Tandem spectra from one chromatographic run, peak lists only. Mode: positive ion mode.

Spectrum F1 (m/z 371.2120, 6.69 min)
#mz	int
109.034	84
109.102	67
112.047	70
115.059	72
131.086	92
184.075	72
211.061	68
222.164	80
270.324	100
293.223	68
295.168	68
315.202	72
331.159	72
353.151	82

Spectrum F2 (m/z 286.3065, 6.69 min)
#mz	int
147.119	7
155.052	9
156.047	10
159.117	12
171.116	7
186.013	8
207.093	9
213.166	9
255.059	10
255.221	9
256.182	8
284.295	9
284.335	18
286.310	100

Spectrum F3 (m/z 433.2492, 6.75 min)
#mz	int
193.083	100
194.088	12
233.114	12
247.130	47
248.134	15
261.144	8
273.146	53
274.149	13
287.160	18
305.135	17
345.167	30
399.250	35
415.245	9
433.256	30

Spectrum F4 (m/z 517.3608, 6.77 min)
#mz	int
145.888	60
167.110	56
203.063	57
217.056	72
266.031	59
294.095	100
330.153	60
363.180	60
399.244	59
401.258	57
403.030	57
454.102	57
463.296	60
500.310	59

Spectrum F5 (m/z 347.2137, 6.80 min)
#mz	int
135.116	31
159.079	25
179.072	24
221.112	21
246.160	64
259.168	21
260.173	80
261.181	25
262.180	21
270.313	46
289.179	53
290.180	21
305.166	25
345.207	100

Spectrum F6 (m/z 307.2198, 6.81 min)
#mz	int
149.021	24
157.103	24
162.139	23
166.088	27
183.137	23
189.133	22
210.795	25
221.148	25
242.145	27
247.141	26
247.167	43
276.212	24
305.160	95
305.208	100

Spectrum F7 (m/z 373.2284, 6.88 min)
#mz	int
110.107	25
123.114	25
147.117	47
157.102	25
178.097	26
243.134	37
248.205	26
259.169	25
315.228	23
325.177	100
326.180	37
333.204	24
335.242	26
371.218	65

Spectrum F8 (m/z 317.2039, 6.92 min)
#mz	int
147.114	14
153.100	9
197.143	15
241.191	7
259.168	7
273.180	7
273.908	7
275.199	7
276.169	7
277.221	10
278.229	7
315.191	16
315.225	22
317.208	100

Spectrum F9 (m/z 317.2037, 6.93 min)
#mz	int
109.065	9
135.082	13
137.137	8
173.100	12
179.004	8
189.166	14
238.160	8
239.094	8
274.191	8
277.213	10
301.118	8
315.189	21
315.225	13
317.207	100

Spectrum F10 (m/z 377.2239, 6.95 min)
#mz	int
169.107	21
195.083	23
197.095	21
238.123	21
252.149	21
269.195	20
275.201	25
298.192	21
335.212	21
337.208	22
359.263	33
374.245	20
375.209	29
375.248	100

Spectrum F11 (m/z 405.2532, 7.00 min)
#mz	int
114.967	37
223.986	36
249.142	64
253.142	100
263.121	39
275.201	56
287.115	37
303.190	58
304.235	36
343.205	35
373.233	42
375.260	42
387.204	40
403.286	53

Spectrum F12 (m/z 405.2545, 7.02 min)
#mz	int
237.146	25
249.148	66
253.143	21
262.190	22
289.178	100
290.176	24
303.191	45
329.210	25
331.133	26
331.184	25
363.176	23
388.259	25
403.241	24
403.275	21

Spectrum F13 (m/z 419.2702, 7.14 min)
#mz	int
113.073	40
211.107	42
229.117	54
277.175	43
279.223	42
305.211	66
317.205	54
332.232	100
373.236	87
377.239	70
399.256	46
401.269	47
403.275	58
417.261	94

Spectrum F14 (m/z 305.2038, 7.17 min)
#mz	int
227.173	10
229.084	8
229.162	12
235.135	9
262.150	8
263.204	15
265.178	13
273.128	10
275.204	21
289.219	19
303.141	8
303.192	11
303.236	11
305.207	100

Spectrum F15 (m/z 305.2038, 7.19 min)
#mz	int
121.100	69
147.114	50
151.075	47
157.102	56
162.141	40
193.123	61
239.132	40
239.179	69
247.167	54
263.162	100
263.201	69
275.198	76
303.119	60
303.232	71

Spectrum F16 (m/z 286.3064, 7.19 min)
#mz	int
111.118	23
125.061	23
130.078	25
143.085	29
178.119	17
201.133	26
207.098	21
217.082	17
229.192	21
252.839	17
253.149	18
259.239	24
265.327	20
284.333	100

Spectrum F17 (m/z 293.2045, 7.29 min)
#mz	int
63.900	45
109.101	41
110.107	41
157.025	53
173.129	40
225.896	41
233.189	75
249.185	86
251.117	40
251.163	71
251.202	76
291.085	46
291.165	100
291.193	48

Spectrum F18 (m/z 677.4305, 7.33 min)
#mz	int
247.077	4
282.919	4
307.164	4
327.195	16
329.205	7
330.216	6
331.187	11
356.235	5
370.237	5
373.233	100
374.237	22
375.239	10
598.280	4
677.430	6

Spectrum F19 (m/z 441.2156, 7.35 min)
#mz	int
213.214	4
246.055	4
251.097	4
290.131	6
309.181	6
323.213	4
333.240	4
360.076	4
373.235	100
374.236	26
375.243	6
391.282	6
403.277	6
438.262	4

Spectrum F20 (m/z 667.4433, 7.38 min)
#mz	int
165.055	5
169.068	5
188.079	6
275.167	8
317.208	21
318.222	5
331.186	5
350.105	5
373.235	100
373.296	5
374.236	23
375.243	6
444.799	5
665.928	5

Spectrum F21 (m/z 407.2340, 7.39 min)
#mz	int
165.053	13
191.103	6
237.146	8
238.153	8
247.165	7
248.175	61
276.170	11
277.177	80
278.180	18
280.169	7
332.191	7
333.205	30
361.202	10
405.263	100

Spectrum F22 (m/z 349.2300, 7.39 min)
#mz	int
119.085	5
145.101	5
223.134	9
248.175	29
249.140	8
249.179	7
273.183	9
289.176	10
291.195	100
292.200	21
331.223	6
333.245	6
347.221	7
349.234	15

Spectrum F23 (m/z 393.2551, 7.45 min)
#mz	int
123.939	9
251.122	8
263.159	11
275.162	21
276.175	9
290.698	7
293.172	77
293.208	100
294.178	17
294.214	10
323.155	12
355.181	23
391.244	10
393.261	67

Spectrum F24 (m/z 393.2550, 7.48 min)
#mz	int
227.058	10
251.123	8
275.163	13
276.166	9
290.204	12
293.174	100
293.208	90
294.179	25
294.210	17
295.176	8
351.215	10
355.178	10
391.246	13
393.259	55

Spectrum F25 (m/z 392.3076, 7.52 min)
#mz	int
221.175	7
237.144	13
238.149	7
262.177	12
263.169	8
293.081	6
293.169	12
293.208	100
294.209	30
295.218	7
349.184	6
355.184	6
389.259	8
390.263	7

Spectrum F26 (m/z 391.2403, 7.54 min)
#mz	int
136.082	2
161.065	2
237.145	6
246.080	2
249.145	3
262.175	14
263.166	3
293.171	7
293.208	13
294.207	3
351.111	2
374.305	3
389.268	3
391.245	100

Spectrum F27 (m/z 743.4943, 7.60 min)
#mz	int
238.154	10
280.171	10
293.173	21
294.170	14
373.236	60
374.238	18
389.205	18
391.247	63
392.247	14
392.313	11
393.261	100
394.265	22
395.276	21
435.306	11

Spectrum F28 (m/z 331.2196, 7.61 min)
#mz	int
164.090	76
177.091	100
178.084	56
181.078	57
185.096	83
222.131	53
227.102	60
230.957	59
265.078	89
275.160	53
279.096	68
291.195	74
315.234	85
329.206	95

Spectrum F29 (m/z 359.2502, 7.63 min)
#mz	int
119.085	14
161.103	16
195.965	14
209.021	13
220.935	21
224.098	15
280.075	14
293.208	100
294.199	15
294.222	33
301.218	20
317.178	20
357.199	17
357.244	17

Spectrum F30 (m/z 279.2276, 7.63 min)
#mz	int
95.085	12
109.100	16
123.116	8
137.133	15
147.122	8
149.097	11
183.907	10
187.148	10
223.166	9
237.185	12
261.227	14
277.142	15
277.180	14
279.230	100

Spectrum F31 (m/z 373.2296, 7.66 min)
#mz	int
131.084	8
147.116	10
193.081	10
193.120	9
205.080	11
211.131	9
240.126	9
273.174	13
293.209	100
294.212	13
303.198	8
327.893	9
331.186	12
371.216	10

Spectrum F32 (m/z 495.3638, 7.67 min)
#mz	int
229.214	34
248.191	25
257.199	25
267.163	100
275.203	17
278.197	25
285.173	40
303.187	34
362.296	26
371.298	42
371.804	22
380.307	30
383.295	22
495.367	23

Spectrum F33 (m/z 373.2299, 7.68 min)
#mz	int
133.109	2
163.054	2
164.078	3
164.976	2
205.082	2
226.246	2
229.210	2
259.172	2
293.208	9
294.210	3
331.189	2
371.158	2
371.225	2
373.236	100

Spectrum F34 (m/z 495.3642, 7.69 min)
#mz	int
229.217	43
267.162	100
268.164	16
269.197	25
269.701	16
278.205	27
285.174	61
286.176	23
303.184	45
362.295	37
363.297	15
371.299	43
380.306	22
495.370	30

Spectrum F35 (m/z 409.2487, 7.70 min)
#mz	int
107.008	16
124.054	18
208.146	19
237.148	35
249.147	46
263.161	48
264.166	26
275.162	41
277.176	23
291.157	19
292.161	26
293.172	100
294.175	26
321.169	41

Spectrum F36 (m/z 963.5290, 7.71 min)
#mz	int
203.068	22
229.122	19
295.132	14
329.171	20
343.180	14
381.239	14
389.207	18
437.230	13
447.245	18
463.250	14
497.291	19
507.331	16
959.587	17
963.543	100

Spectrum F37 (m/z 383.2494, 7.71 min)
#mz	int
103.051	47
148.084	99
211.228	42
229.215	49
251.063	44
267.163	100
269.193	49
273.182	87
278.199	89
278.691	62
303.182	68
330.333	45
347.175	58
349.170	64

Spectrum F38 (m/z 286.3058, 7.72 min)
#mz	int
98.080	9
109.067	9
156.111	8
189.164	19
190.170	9
203.074	9
207.176	32
240.157	8
247.125	9
267.162	16
268.165	8
268.297	9
278.203	8
286.309	100

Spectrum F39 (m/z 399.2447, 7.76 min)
#mz	int
145.045	13
191.103	20
232.145	16
271.165	100
272.171	39
311.196	27
312.204	98
313.211	43
329.204	36
353.208	56
357.209	15
381.180	13
381.244	21
399.250	75

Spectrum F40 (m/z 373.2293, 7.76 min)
#mz	int
162.968	15
169.071	11
173.131	11
195.058	10
214.154	14
224.134	10
229.198	9
246.162	11
289.177	9
293.209	100
294.211	11
296.673	10
331.194	10
371.180	15

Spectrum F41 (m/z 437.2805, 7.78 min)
#mz	int
147.129	24
184.056	23
207.131	42
247.118	23
248.173	25
249.181	54
285.113	29
293.178	23
308.196	76
323.182	43
337.202	33
359.253	100
360.258	34
421.226	25

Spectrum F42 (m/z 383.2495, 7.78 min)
#mz	int
108.051	59
110.101	78
155.036	59
189.112	62
229.225	69
232.124	88
235.144	70
252.728	61
267.165	100
274.178	68
319.266	88
342.219	62
360.251	69
362.305	62

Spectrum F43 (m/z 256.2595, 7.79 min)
#mz	int
119.085	33
135.122	33
149.100	37
159.117	37
175.087	34
183.029	35
184.093	39
185.135	34
190.087	40
193.100	100
195.150	43
205.104	37
206.103	36
224.036	48

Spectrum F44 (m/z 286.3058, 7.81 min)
#mz	int
107.087	7
111.080	8
119.086	9
120.086	8
139.047	9
152.067	8
164.014	8
169.119	7
207.173	22
239.201	20
240.209	8
253.148	10
266.258	10
286.310	100

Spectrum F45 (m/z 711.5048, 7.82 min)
#mz	int
222.119	4
357.235	4
359.215	10
359.256	100
360.214	5
360.258	21
361.264	7
373.236	7
374.241	4
375.249	92
376.254	15
377.249	6
397.243	6
692.648	4

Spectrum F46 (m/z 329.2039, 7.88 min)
#mz	int
101.062	10
111.011	7
151.112	7
169.058	8
175.143	8
218.121	8
237.080	7
262.157	8
281.150	8
286.309	9
289.150	8
289.180	9
315.214	7
329.208	100

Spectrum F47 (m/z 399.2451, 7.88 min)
#mz	int
207.128	16
231.135	18
232.144	30
234.147	14
235.127	18
271.169	12
272.175	22
289.174	13
313.177	100
314.180	17
338.179	16
339.199	11
381.239	25
399.251	79

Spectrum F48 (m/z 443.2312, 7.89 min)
#mz	int
248.176	27
249.145	15
250.155	11
251.163	9
265.175	7
290.182	8
317.206	9
329.207	14
357.245	23
358.242	7
375.251	64
376.258	10
397.233	100
398.237	17

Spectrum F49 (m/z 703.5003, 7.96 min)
#mz	int
247.167	4
248.175	17
249.147	24
250.149	5
266.184	4
289.177	22
290.181	5
329.208	8
351.251	54
352.254	12
357.239	10
373.235	8
375.251	100
376.254	30

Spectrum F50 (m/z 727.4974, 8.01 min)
#mz	int
247.131	5
249.144	10
289.175	17
290.187	4
329.210	6
351.254	5
357.244	8
358.241	6
373.236	7
375.252	100
376.253	26
377.253	7
399.248	12
400.264	4

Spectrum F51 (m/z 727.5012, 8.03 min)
#mz	int
247.130	7
248.182	5
288.205	4
289.179	11
290.183	4
333.204	8
351.250	4
358.245	4
373.231	4
374.307	4
375.250	100
376.254	21
377.258	7
399.254	5

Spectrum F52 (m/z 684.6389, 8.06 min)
#mz	int
205.056	7
226.952	10
300.288	10
333.241	37
355.172	7
356.186	8
357.241	100
358.243	14
359.256	11
373.239	12
375.247	11
399.255	8
545.116	7
650.417	7

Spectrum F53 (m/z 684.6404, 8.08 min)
#mz	int
229.110	5
249.145	7
264.268	6
308.149	5
327.203	5
331.224	7
333.239	17
351.253	13
357.150	6
357.240	100
358.244	28
359.255	28
360.266	7
375.243	8

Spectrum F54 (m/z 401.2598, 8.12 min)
#mz	int
105.036	60
149.063	60
152.047	59
165.135	57
167.045	55
191.101	100
201.093	55
228.144	56
262.927	80
293.146	67
362.304	61
366.425	60
399.253	80
399.317	78

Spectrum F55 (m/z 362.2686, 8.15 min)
#mz	int
116.062	24
123.044	21
162.098	24
176.111	24
188.920	23
211.071	22
216.115	24
226.950	20
250.150	19
282.923	21
293.208	35
360.114	24
360.260	45
362.272	100

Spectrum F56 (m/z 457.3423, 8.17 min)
#mz	int
152.148	67
160.115	70
185.145	95
191.071	75
203.077	65
267.136	77
275.144	100
349.272	78
357.236	67
399.255	72
400.266	67
413.238	67
428.247	70
436.860	68

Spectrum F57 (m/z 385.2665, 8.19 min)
#mz	int
91.055	7
123.081	7
203.109	8
261.116	7
283.318	7
290.219	7
309.176	8
319.151	8
330.332	7
335.044	8
368.302	7
371.310	7
383.254	13
385.272	100

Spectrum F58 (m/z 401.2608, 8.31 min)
#mz	int
191.103	11
192.116	7
218.128	7
231.137	26
232.143	9
271.168	9
272.176	52
273.176	16
301.173	8
313.177	62
314.181	12
383.254	16
384.254	7
401.266	100

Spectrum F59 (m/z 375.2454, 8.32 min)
#mz	int
237.147	13
248.173	40
249.148	26
249.177	17
265.182	14
288.205	40
289.178	76
290.177	11
329.208	27
333.210	23
357.243	19
358.251	12
373.235	11
375.248	100

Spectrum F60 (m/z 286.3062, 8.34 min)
#mz	int
51.913	61
114.892	48
140.162	52
186.929	48
189.163	54
207.177	95
239.116	49
239.198	62
244.230	55
245.055	63
247.025	50
268.276	62
284.299	100
284.337	86

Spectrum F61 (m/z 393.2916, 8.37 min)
#mz	int
149.093	12
177.125	20
222.157	13
265.178	10
279.192	12
291.193	72
292.175	17
292.200	12
295.157	11
305.150	53
306.150	11
375.289	27
376.288	10
393.297	100

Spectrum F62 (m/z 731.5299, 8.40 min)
#mz	int
237.146	3
248.176	8
249.146	4
289.178	30
290.182	3
306.177	2
335.216	2
359.256	9
360.263	10
375.250	3
376.256	4
377.266	100
378.269	25
379.270	3

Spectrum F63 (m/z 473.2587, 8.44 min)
#mz	int
73.924	56
177.066	54
194.123	58
197.039	56
211.058	55
267.178	52
270.061	60
293.211	85
359.295	51
376.672	71
377.267	100
431.283	51
471.321	52
471.366	52

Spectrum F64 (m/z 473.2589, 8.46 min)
#mz	int
147.015	37
158.964	62
165.163	34
186.067	36
187.059	40
271.086	34
275.164	44
337.841	37
360.885	47
375.242	39
430.697	38
431.225	100
449.010	41
471.327	53

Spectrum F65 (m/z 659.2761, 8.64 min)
#mz	int
169.050	6
169.094	6
279.190	9
305.186	6
321.092	6
321.239	53
322.245	16
357.235	7
359.255	100
360.259	18
361.256	13
363.284	8
510.919	6
531.958	6

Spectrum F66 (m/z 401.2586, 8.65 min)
#mz	int
133.084	10
144.983	13
157.030	10
189.158	12
193.087	23
207.069	9
321.239	100
322.246	33
323.257	10
361.191	10
370.808	10
378.803	9
399.209	29
399.355	10

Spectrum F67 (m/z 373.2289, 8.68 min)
#mz	int
129.070	35
171.116	37
228.909	39
241.971	37
249.147	48
289.172	49
292.040	38
293.208	100
294.209	59
305.168	45
354.373	36
357.255	40
371.164	78
371.217	39

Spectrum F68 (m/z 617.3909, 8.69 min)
#mz	int
123.011	5
223.992	7
279.195	8
303.191	6
313.122	5
321.239	100
322.244	27
459.307	7
461.306	8
539.240	5
567.742	6
575.402	7
583.404	6
599.377	7

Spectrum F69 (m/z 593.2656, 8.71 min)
#mz	int
152.079	22
253.212	20
262.153	20
293.204	20
302.180	28
321.240	100
322.242	46
323.242	36
377.696	25
448.223	20
506.267	20
533.252	97
534.261	32
556.845	21

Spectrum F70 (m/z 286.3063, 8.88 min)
#mz	int
135.119	7
155.867	7
191.137	6
191.183	7
209.113	6
220.943	6
239.245	6
284.294	19
286.311	100

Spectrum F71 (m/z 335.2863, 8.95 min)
#mz	int
155.180	10
163.108	14
172.127	9
201.131	9
215.011	8
277.218	34
278.220	12
294.231	12
303.233	9
313.202	9
333.106	11
333.160	9
333.240	50
335.290	100

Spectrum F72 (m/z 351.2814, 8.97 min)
#mz	int
93.099	16
100.073	30
121.096	17
149.133	17
256.201	17
259.176	15
287.228	20
291.191	23
294.279	27
302.258	22
303.267	100
304.274	25
305.277	16
349.182	44

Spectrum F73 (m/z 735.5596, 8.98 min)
#mz	int
121.058	3
205.164	3
230.082	3
249.147	57
250.151	14
277.178	4
295.157	3
337.731	4
379.282	100
380.284	24
381.290	8
461.267	3
732.652	3
733.654	4

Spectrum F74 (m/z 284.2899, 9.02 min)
#mz	int
102.092	67
109.098	91
115.078	61
139.050	71
149.136	58
153.070	68
171.103	60
185.151	65
191.197	66
203.179	89
223.154	61
248.250	100
265.113	76
265.168	76

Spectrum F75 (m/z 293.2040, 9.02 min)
#mz	int
117.958	10
134.098	9
137.125	10
149.093	10
158.966	28
160.131	9
211.848	9
220.021	9
231.170	11
257.176	10
276.910	9
291.156	10
291.186	17
293.208	100

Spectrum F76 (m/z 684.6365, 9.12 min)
#mz	int
157.099	21
203.147	22
226.952	32
252.265	39
264.272	26
264.931	21
282.280	100
299.163	23
300.288	20
443.297	21
664.623	31
666.638	59
667.636	65
668.643	30

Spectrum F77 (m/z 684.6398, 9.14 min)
#mz	int
264.268	23
270.283	7
282.278	17
283.321	6
300.287	10
321.241	8
352.081	9
359.144	7
466.895	7
503.885	7
666.634	33
667.638	11
667.690	8
684.648	100

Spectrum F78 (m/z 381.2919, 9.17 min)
#mz	int
109.101	78
127.111	70
197.171	27
248.146	28
249.143	38
250.145	37
251.161	35
277.182	41
278.179	34
315.244	32
362.282	40
365.343	59
370.807	63
379.279	100

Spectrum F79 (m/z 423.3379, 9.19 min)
#mz	int
177.128	36
226.965	43
288.921	56
302.973	49
322.247	39
361.799	41
362.786	37
365.087	38
370.808	100
379.810	36
380.809	38
382.305	36
420.264	44
421.295	45

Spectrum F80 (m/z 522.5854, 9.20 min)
#mz	int
131.083	79
254.068	68
271.317	95
279.134	81
293.205	100
315.151	71
321.239	71
367.910	71
368.452	81
445.740	71
480.226	70
492.811	95
519.793	87
519.838	68

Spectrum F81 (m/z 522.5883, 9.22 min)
#mz	int
256.080	53
258.762	63
274.155	60
287.136	65
293.215	82
321.860	53
323.193	53
325.049	54
405.223	61
481.727	61
498.504	53
520.214	53
520.428	56
520.584	100

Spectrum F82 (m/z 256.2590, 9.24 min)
#mz	int
117.087	13
121.102	13
124.114	13
135.115	22
143.105	13
170.014	13
177.165	53
189.161	14
193.184	13
195.174	100
213.185	44
214.191	13
224.203	16
237.147	14

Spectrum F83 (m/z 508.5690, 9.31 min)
#mz	int
185.007	8
226.950	10
271.313	8
298.311	8
306.894	8
321.238	8
321.282	8
362.297	8
372.947	10
383.809	10
385.229	8
485.395	8
504.798	8
508.575	100

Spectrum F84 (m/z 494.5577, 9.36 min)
#mz	int
123.088	62
159.082	57
226.947	100
234.873	57
239.205	40
243.289	41
270.317	40
288.921	85
299.133	39
313.281	42
356.923	46
409.726	40
413.133	41
452.361	44

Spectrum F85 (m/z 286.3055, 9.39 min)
#mz	int
60.051	25
155.108	28
183.209	42
189.164	24
207.172	30
209.093	33
220.935	38
239.208	28
256.194	24
260.927	24
267.142	28
269.947	28
284.294	100
284.332	66

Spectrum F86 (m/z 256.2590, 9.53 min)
#mz	int
122.845	5
125.097	6
130.085	6
143.106	5
159.135	5
167.151	5
177.161	5
195.173	5
196.203	6
214.020	6
214.915	5
235.780	6
241.152	6
256.262	100

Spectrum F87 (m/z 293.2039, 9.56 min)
#mz	int
142.120	7
148.004	6
151.004	6
158.963	21
160.133	30
185.170	6
226.951	30
226.983	6
237.166	6
253.256	7
273.227	6
291.151	14
291.187	6
293.208	100

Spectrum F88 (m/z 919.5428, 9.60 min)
#mz	int
119.999	40
158.962	100
204.167	43
263.156	46
288.922	40
345.167	42
383.270	38
386.253	44
503.245	59
784.805	40
789.998	41
854.691	41
916.517	51
919.546	84

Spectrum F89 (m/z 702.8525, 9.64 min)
#mz	int
188.076	26
226.954	100
273.144	21
352.870	25
360.885	21
379.276	22
430.913	39
446.240	24
446.892	24
480.139	27
566.899	41
620.406	23
683.243	21
699.990	24

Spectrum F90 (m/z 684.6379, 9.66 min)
#mz	int
135.118	17
175.148	15
226.953	26
263.137	15
264.267	63
270.273	20
282.279	100
283.285	25
300.291	38
646.609	16
648.626	45
666.635	38
666.739	16
667.646	24

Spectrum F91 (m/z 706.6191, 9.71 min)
#mz	int
105.075	50
158.970	54
177.056	45
226.951	100
239.089	48
360.225	42
362.929	62
379.311	41
430.912	64
432.920	78
461.247	44
500.983	51
629.317	43
692.664	54

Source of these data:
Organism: Cyanobacteria
MS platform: maXis
Preparation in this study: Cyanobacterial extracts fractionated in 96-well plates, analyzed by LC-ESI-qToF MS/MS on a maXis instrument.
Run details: method: LC-ESI-qToF MS/MS, maXis
Dataset: Cyanobacteria
